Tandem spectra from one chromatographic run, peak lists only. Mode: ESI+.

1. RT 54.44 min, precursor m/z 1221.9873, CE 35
over 50%: 990.1027 1090.0403
20 to 50%: 878.3629 978.0698
5 to 20%: 666.5026 766.1520 869.5336 877.6636 890.1105 1090.9774
up to 5%: 768.2278 778.0827 846.1007 891.3547 978.7576 991.3442 1070.2433 1208.0090 1218.2590

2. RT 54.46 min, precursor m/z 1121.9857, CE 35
over 50%: 990.0531
20 to 50%: 890.1171 1121.9816
5 to 20%: 551.0116 778.3344 790.0301 878.1627 879.2435 991.1460 1104.0029
up to 5%: 566.1554 767.0358 777.6836

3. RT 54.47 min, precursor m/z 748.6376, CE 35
over 50%: 718.2972 731.5025
20 to 50%: 704.5974 712.6107
5 to 20%: 493.2242

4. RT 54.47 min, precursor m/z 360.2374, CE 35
over 50%: 325.0143 342.1006
20 to 50%: 141.0943 147.1206 165.1609 188.8421 207.0589 224.8649 231.0999 247.3003 300.3262 302.1318 306.3284 314.1703 315.0891 319.3278 324.0540 343.2912
5 to 20%: 135.1219 139.1403 166.9121 203.1340 250.2245 264.9261 266.0971 279.1072 293.0602 336.3284

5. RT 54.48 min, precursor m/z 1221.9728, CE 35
over 50%: 990.1041 1090.0981
5 to 20%: 454.0092 655.0213 778.1036 865.9023 878.0112 889.7034 978.2463 1070.1234 1090.9519
up to 5%: 778.9046 970.9695 991.1615

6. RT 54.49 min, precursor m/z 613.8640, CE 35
over 50%: 367.2262 428.4805 595.5359 607.3412
20 to 50%: 508.5147 596.8603 604.5550 605.8143
5 to 20%: 567.1965 571.7979 596.1382

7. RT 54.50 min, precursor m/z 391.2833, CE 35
over 50%: 148.9482 149.9885
20 to 50%: 166.8946 260.8909 279.9209 343.3236 374.0870
5 to 20%: 126.9588 156.8535 167.9218 183.1564 209.1078 215.0073 221.8949 243.9804 270.9023 283.2887 308.9804 325.3286 332.9449 361.3785 364.1562 374.8125 376.1980
up to 5%: 195.1691 290.1885 304.2950 311.1848

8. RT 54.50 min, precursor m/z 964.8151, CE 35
over 50%: 808.7525

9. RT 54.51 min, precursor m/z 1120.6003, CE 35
over 50%: 665.9819 890.0822 990.1000 1082.1958 1098.7307
20 to 50%: 778.0469 920.9069 960.9944

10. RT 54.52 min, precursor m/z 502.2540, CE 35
over 50%: 199.2137 324.0594
20 to 50%: 466.1637

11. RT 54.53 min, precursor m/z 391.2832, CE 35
over 50%: 149.0534 150.0813 167.0207 279.0855 279.9717
20 to 50%: 144.9118 168.0601 261.8313 343.1591 357.0490 373.8360 375.1382
5 to 20%: 121.0999 123.0113 139.1404 141.0038 185.1161 197.0223 223.1304 265.1965 285.1951 304.2276 325.2374 339.1418 341.2083 360.9168 371.9690
up to 5%: 256.7668

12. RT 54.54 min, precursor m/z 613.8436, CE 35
over 50%: 524.9254 556.2960 578.2715
20 to 50%: 241.9199 340.8527 469.1120 476.8608 482.1513 503.9559 598.1752 601.2746
5 to 20%: 351.1311 432.6927 472.0668 572.8192

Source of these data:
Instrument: LTQ-FT (Thermo Fisher Scientific)
This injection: blank injection
Title: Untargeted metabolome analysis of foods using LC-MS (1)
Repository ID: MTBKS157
